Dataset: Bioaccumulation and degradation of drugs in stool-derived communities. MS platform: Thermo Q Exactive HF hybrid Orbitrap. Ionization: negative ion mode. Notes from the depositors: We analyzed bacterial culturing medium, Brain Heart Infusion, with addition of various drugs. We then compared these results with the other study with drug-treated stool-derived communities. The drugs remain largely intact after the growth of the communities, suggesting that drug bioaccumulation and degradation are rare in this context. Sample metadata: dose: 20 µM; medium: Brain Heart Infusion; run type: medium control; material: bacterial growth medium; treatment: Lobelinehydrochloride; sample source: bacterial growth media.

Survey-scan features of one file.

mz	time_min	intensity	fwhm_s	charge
381.211	0.39	3.3e5	2	-
547.017	0.40	6.1e5	2	-
265.148	0.40	4.0e5	4	-
545.019	0.40	2.7e5	2	-
549.015	0.40	2.5e5	2	-
498.230	0.40	1.7e5	2	-
502.224	0.40	1.4e5	2	-
365.247	0.40	8.5e5	2	-
387.115	0.40	5.1e5	7	-
118.050	0.40	4.5e5	3	-
104.034	0.40	4.4e5	4	-
695.565	0.40	3.3e5	2	-
119.034	0.40	2.9e5	8	-
367.244	0.40	2.2e5	2	-
470.198	0.40	1.9e5	2	-
242.119	0.41	1.0e6	1	-
194.118	0.41	7.3e5	1	-
417.286	0.41	7.3e5	2	-
667.534	0.41	3.6e5	2	-
141.045	0.41	3.4e5	2	-
186.056	0.41	2.6e5	3	-
196.007	0.41	2.6e5	2	-
128.959	0.41	1.6e5	7	-
180.066	0.42	1.3e6	2	-
214.087	0.42	1.1e6	1	-
293.176	0.42	1.0e6	2	-
198.150	0.42	7.7e5	1	-
164.071	0.42	7.6e5	6	-
184.134	0.42	7.5e5	2	-
135.044	0.42	7.2e5	1	-
290.119	0.42	6.3e5	1	-
166.087	0.42	5.8e5	1	-
367.231	0.42	3.6e5	2	-
253.145	0.42	3.3e5	2	-
287.033	0.42	3.0e5	2	-
291.008	0.42	2.7e5	4	-
305.023	0.42	2.4e5	4	-
96.959	0.42	2.1e5	22	-
253.011	0.42	2.0e5	3	-
323.014	0.42	2.0e5	5	-
240.124	0.42	1.9e5	2	-
319.039	0.42	1.9e5	4	-
355.020	0.42	1.8e5	4	-
160.040	0.42	1.4e5	7	-
369.036	0.42	1.3e5	5	-
221.082	0.42	1.3e5	11	-
204.066	0.42	1.4e6	2	-
149.024	0.42	1.4e6	2	-
172.040	0.42	1.3e6	2	-
164.035	0.42	1.3e6	2	-
191.019	0.42	1.1e6	2	-
123.008	0.42	1.1e6	4	-
277.184	0.42	1.0e6	2	-
459.280	0.42	1.0e6	2	-
223.020	0.42	9.4e5	2	-
299.161	0.42	8.8e5	2	-
176.997	0.42	8.6e5	2	-
241.010	0.42	8.3e5	2	-
172.080	0.42	8.3e5	2	-
181.050	0.42	7.8e5	2	-
209.004	0.42	7.3e5	2	-
276.124	0.42	7.2e5	2	-
109.029	0.42	5.8e5	1	-
92.995	0.42	5.7e5	2	-
273.017	0.42	5.6e5	3	-
128.996	0.42	5.4e5	2	-
205.029	0.42	5.2e5	2	-
305.216	0.42	4.9e5	2	-
214.145	0.42	4.6e5	1	-
255.026	0.42	4.3e5	2	-
341.208	0.42	4.0e5	2	-
262.145	0.42	3.9e5	1	-
178.050	0.42	3.6e5	3	-
207.008	0.42	3.6e5	1	-
239.015	0.42	3.5e5	2	-
237.035	0.42	3.5e5	2	-
137.023	0.42	3.4e5	2	-
264.012	0.42	3.4e5	2	-
259.001	0.42	3.3e5	4	-
173.093	0.42	3.3e5	2	-
219.008	0.42	3.1e5	2	-
301.012	0.42	3.0e5	3	-
226.995	0.42	3.0e5	4	-
173.022	0.42	2.9e5	2	-
311.169	0.42	2.6e5	4	-
426.968	0.42	2.6e5	3	-
333.018	0.42	2.6e5	2	-
251.015	0.42	2.5e5	2	-
221.024	0.42	2.5e5	2	-
269.006	0.42	2.4e5	3	-
204.993	0.42	2.4e5	2	-
175.002	0.42	2.4e5	3	-
283.021	0.42	2.3e5	3	-
236.999	0.42	2.1e5	3	-
315.028	0.42	2.1e5	3	-
253.030	0.42	2.0e5	2	-
141.016	0.42	2.0e5	2	-
171.007	0.42	1.9e5	2	-
331.022	0.42	1.9e5	4	-
363.029	0.42	1.8e5	3	-
289.012	0.42	1.7e5	6	-
233.024	0.42	1.7e5	2	-
257.005	0.42	1.7e5	5	-
395.035	0.42	1.7e5	3	-
192.066	0.42	1.7e5	3	-
303.027	0.42	1.7e5	3	-
297.037	0.42	1.7e5	2	-
269.042	0.42	1.7e5	2	-
235.003	0.42	1.6e5	4	-
271.021	0.42	1.6e5	5	-
313.032	0.42	1.6e5	3	-
317.007	0.42	1.5e5	2	-
135.006	0.42	1.5e5	2	-
347.034	0.42	1.5e5	3	-
351.009	0.42	1.5e5	6	-
319.002	0.42	1.5e5	10	-
381.019	0.42	1.4e5	3	-
305.006	0.42	1.4e5	4	-
365.024	0.42	1.4e5	5	-
224.999	0.42	1.4e5	3	-
335.034	0.42	1.4e5	5	-
200.998	0.42	1.4e5	3	-
293.026	0.42	1.3e5	2	-
173.003	0.42	1.3e5	22	-
152.996	0.42	1.3e5	6	-
309.182	0.42	1.3e5	7	-
349.013	0.42	1.3e5	3	-
263.015	0.42	1.2e5	3	-
144.991	0.43	1.3e6	2	-
186.040	0.43	1.0e6	2	-
174.056	0.43	9.1e5	3	-
226.018	0.43	8.6e5	2	-
336.859	0.43	8.6e5	2	-
79.956	0.43	8.4e5	2	-
215.038	0.43	8.3e5	2	-
428.186	0.43	8.2e5	2	-
249.153	0.43	7.8e5	2	-
291.200	0.43	7.7e5	2	1
153.022	0.43	7.3e5	2	-
235.926	0.43	6.6e5	2	-
153.019	0.43	6.3e5	2	-
201.022	0.43	6.3e5	2	-
172.991	0.43	6.3e5	2	-
217.018	0.43	6.2e5	2	-
135.970	0.43	5.5e5	9	-
224.935	0.43	5.3e5	2	-
354.240	0.43	4.6e5	2	-
249.985	0.43	4.5e5	2	-
266.964	0.43	4.1e5	2	-
230.013	0.43	3.9e5	2	-
329.234	0.43	3.7e5	2	-
299.919	0.43	3.4e5	3	-
159.924	0.43	3.2e5	2	-
309.044	0.43	2.8e5	2	-
281.025	0.43	2.7e5	2	-
293.049	0.43	2.4e5	2	-
212.002	0.43	2.4e5	3	-
299.016	0.43	2.3e5	2	-
188.071	0.43	2.2e5	3	-
171.066	0.43	2.2e5	7	-
319.231	0.43	2.1e5	3	-
325.185	0.43	2.0e5	3	-
451.293	0.43	1.8e5	1	-
282.959	0.43	1.8e5	2	-
245.971	0.43	1.7e5	4	-
259.191	0.43	1.6e5	2	-
349.867	0.43	1.6e5	4	-
142.996	0.43	1.5e5	4	-
176.071	0.43	1.4e5	3	-
267.010	0.43	1.4e5	4	-
339.200	0.43	1.4e5	3	-
345.038	0.43	1.3e5	3	-
157.011	0.43	1.3e5	3	-
291.029	0.43	1.3e5	8	-
94.994	0.44	1.2e6	4	-
183.848	0.44	9.8e5	2	-
102.948	0.44	8.0e5	8	-
185.845	0.44	6.5e5	2	-
239.997	0.44	2.8e5	3	-
144.943	0.44	2.8e5	8	-
252.948	0.44	2.7e5	3	-
386.841	0.44	2.6e5	2	-
247.120	0.44	1.8e5	5	-
189.931	0.44	1.7e5	9	-
263.083	0.44	1.7e5	2	-
128.948	0.45	9.1e5	2	-
213.070	0.45	8.5e5	6	-
229.937	0.45	2.1e5	14	-
139.006	0.45	1.9e5	2	-
87.924	0.45	1.6e5	8	-
268.109	0.45	1.3e5	2	-
115.920	0.45	1.2e6	5	-
100.933	0.45	1.1e6	6	-
187.861	0.45	9.9e5	3	-
130.943	0.45	9.6e5	3	-
187.941	0.45	7.5e5	12	-
189.858	0.45	7.1e5	3	-
173.926	0.45	4.2e5	3	-
232.931	0.45	3.9e5	12	1
151.051	0.45	2.7e5	6	-
256.131	0.45	2.5e5	8	-
99.925	0.45	2.3e5	3	-
377.086	0.45	2.0e5	3	-
172.867	0.45	1.8e5	4	-
119.975	0.45	1.7e5	2	-
207.918	0.45	1.7e5	3	-
214.880	0.45	1.7e5	2	-
127.951	0.45	1.6e5	2	-
195.810	0.45	1.5e5	2	-
437.291	0.45	1.5e5	3	-
129.936	0.45	1.5e5	2	-
277.062	0.45	1.5e5	2	-
116.928	0.46	1.3e6	4	-
242.013	0.46	6.8e5	3	-
164.836	0.46	6.6e5	3	-
257.819	0.46	5.4e5	2	-
255.822	0.46	5.0e5	3	-
215.033	0.46	4.7e5	5	-
180.899	0.46	4.4e5	3	-
170.870	0.46	2.8e5	3	-
136.909	0.46	2.5e5	5	-
197.808	0.46	1.9e5	2	-
119.946	0.46	1.7e5	3	-
259.816	0.46	1.7e5	2	-
221.903	0.46	1.5e5	5	-
117.928	0.46	1.5e5	4	-
158.846	0.46	1.4e5	3	-
141.867	0.46	1.4e5	2	-
126.019	0.46	1.3e5	4	-
214.087	0.47	9.8e5	2	-
222.113	0.47	4.5e5	4	-
225.061	0.47	2.3e5	10	-
128.959	0.47	2.1e5	4	-
102.956	0.47	1.8e5	3	-
217.029	0.47	1.7e5	7	-
204.028	0.47	1.7e5	4	-
182.896	0.47	1.5e5	4	-
359.087	0.47	1.3e5	3	-
92.927	0.47	1.2e5	2	-
231.089	0.47	1.3e6	6	1
140.985	0.47	3.0e5	3	-
198.059	0.47	2.7e5	2	-
208.098	0.48	1.2e6	3	-
173.081	0.48	9.3e5	2	-
172.080	0.48	8.7e5	2	-
184.134	0.48	7.5e5	2	-
189.040	0.48	4.9e5	5	-
274.109	0.48	1.7e5	4	-
421.187	0.48	1.7e5	3	-
159.102	0.49	1.3e6	3	1
313.177	0.49	1.1e6	3	1
138.055	0.49	1.0e6	3	-
228.160	0.49	9.0e5	2	-
276.124	0.49	7.2e5	2	-
260.096	0.49	6.9e5	2	-
158.064	0.49	4.2e5	2	-
112.040	0.49	4.1e5	2	-
262.109	0.49	3.8e5	2	-
194.082	0.49	3.7e5	3	-
170.118	0.49	3.5e5	2	-
206.064	0.49	3.5e5	2	-
256.098	0.49	3.1e5	3	-
325.176	0.49	2.4e5	3	-
137.035	0.49	1.9e5	12	-
216.070	0.49	1.8e5	2	-
214.145	0.49	1.4e6	2	1
268.080	0.49	1.0e6	3	1
401.193	0.49	9.4e5	2	-
226.108	0.49	8.6e5	4	1
115.039	0.49	5.5e5	4	-
128.107	0.49	4.0e5	3	-
325.966	0.49	4.0e5	3	-
182.118	0.49	3.6e5	3	-
154.050	0.49	3.2e5	5	-
380.156	0.49	3.0e5	2	-
248.093	0.49	2.8e5	3	-
242.082	0.49	2.7e5	3	-
327.963	0.49	2.5e5	3	-
258.051	0.49	2.4e5	3	-
169.050	0.49	2.1e5	2	-
285.071	0.49	2.1e5	3	-
369.167	0.49	2.0e5	2	-
157.086	0.49	1.9e5	3	-
186.040	0.49	1.8e5	3	-
201.090	0.49	1.7e5	3	-
232.065	0.49	1.7e5	5	-
266.140	0.49	1.6e5	3	-
346.023	0.49	1.5e5	3	-
233.043	0.49	1.5e5	5	-
289.989	0.49	1.4e5	3	-
352.224	0.49	1.4e5	3	-
92.006	0.49	1.3e5	21	-
251.140	0.49	1.3e5	2	-
284.054	0.49	1.3e5	2	-
239.140	0.50	1.4e6	3	1
262.145	0.50	8.5e5	3	1
190.087	0.50	7.9e5	5	1
341.021	0.50	6.8e5	3	1
145.086	0.50	5.7e5	3	-
212.093	0.50	5.6e5	5	-
283.076	0.50	5.2e5	2	-
300.018	0.50	4.4e5	3	-
130.032	0.50	3.3e5	5	-
332.135	0.50	2.7e5	2	-
423.175	0.50	2.2e5	2	-
237.124	0.50	2.2e5	5	-
353.101	0.50	2.2e5	2	-
168.102	0.50	2.2e5	5	-
295.015	0.50	2.0e5	3	-
335.138	0.50	2.0e5	2	-
347.161	0.50	1.8e5	3	-
249.018	0.50	1.8e5	6	-
336.068	0.50	1.6e5	2	-
125.060	0.50	1.5e5	2	-
183.066	0.50	1.5e5	3	-
310.986	0.50	1.4e5	3	-
401.230	0.51	9.3e5	3	1
244.098	0.51	5.3e5	5	1
153.022	0.51	5.2e5	2	-
314.123	0.51	2.6e5	2	-
248.129	0.51	2.5e5	3	-
387.178	0.51	2.4e5	3	-
239.997	0.51	2.2e5	3	-
269.060	0.51	2.2e5	4	-
236.106	0.51	1.9e5	3	-
133.050	0.51	1.5e5	16	-
331.133	0.51	1.5e5	2	-
341.135	0.51	1.4e5	3	-
486.246	0.51	1.4e5	2	-
338.209	0.51	1.4e5	2	-
250.120	0.51	1.3e5	4	-
162.055	0.52	1.0e6	7	-
138.019	0.52	2.6e5	10	-
387.214	0.52	2.5e5	4	-
268.117	0.52	2.1e5	3	-
210.113	0.52	1.6e5	5	-
201.113	0.52	1.4e5	3	-
343.049	0.52	1.0e6	2	-
172.061	0.52	8.7e5	3	-
285.146	0.52	8.7e5	6	1
157.050	0.52	6.5e5	3	-
194.996	0.52	3.6e5	3	-
370.068	0.52	3.4e5	2	-
232.101	0.52	2.7e5	4	-
267.135	0.52	2.2e5	6	-
231.160	0.52	2.2e5	3	-
256.119	0.52	1.8e5	4	-
181.061	0.52	1.7e5	5	-
246.117	0.52	1.5e5	3	-
272.114	0.52	1.4e5	5	-
68.995	0.53	1.4e6	3	-
187.097	0.53	1.2e6	2	-
128.948	0.53	9.4e5	2	-
354.240	0.53	7.7e5	4	1
225.124	0.53	7.4e5	6	-
235.117	0.53	4.2e5	5	-
199.058	0.53	4.1e5	3	-
214.072	0.53	3.9e5	7	-
259.192	0.53	3.6e5	2	-
178.050	0.53	3.3e5	5	-
269.187	0.53	2.6e5	3	-
292.119	0.53	2.4e5	6	-
388.225	0.53	2.2e5	3	-
396.214	0.53	2.1e5	4	-
199.097	0.53	1.9e5	3	-
119.975	0.53	1.9e5	2	-
435.032	0.53	1.8e5	2	-
127.952	0.53	1.5e5	2	-
341.208	0.53	1.5e5	3	-
220.968	0.53	1.4e5	3	-
179.071	0.53	1.4e5	3	-
79.956	0.53	1.3e5	2	-
139.003	0.54	1.0e6	3	1
110.024	0.54	5.6e5	2	-
152.035	0.54	5.6e5	4	-
255.171	0.54	5.4e5	6	1
93.034	0.54	4.4e5	5	-
253.002	0.54	2.9e5	2	-
302.140	0.54	2.0e5	5	-
223.109	0.54	2.0e5	12	-
216.087	0.54	1.8e5	6	-
464.163	0.54	1.8e5	3	-
242.103	0.54	1.3e5	9	-
80.964	0.54	1.3e5	2	-
238.108	0.54	1.4e6	6	1
127.039	0.54	1.3e6	4	1
224.093	0.54	4.8e5	7	-
230.996	0.54	4.6e5	4	-
283.130	0.54	4.4e5	7	-
177.040	0.54	4.3e5	4	-
273.088	0.54	3.5e5	6	-
273.125	0.54	3.2e5	5	-
512.148	0.54	3.1e5	2	-
269.114	0.54	2.9e5	8	-
340.224	0.54	2.8e5	6	-
297.145	0.54	2.8e5	5	-
254.103	0.54	2.6e5	5	-
143.034	0.54	2.5e5	5	-
253.119	0.54	2.4e5	5	-
271.999	0.54	2.3e5	3	-
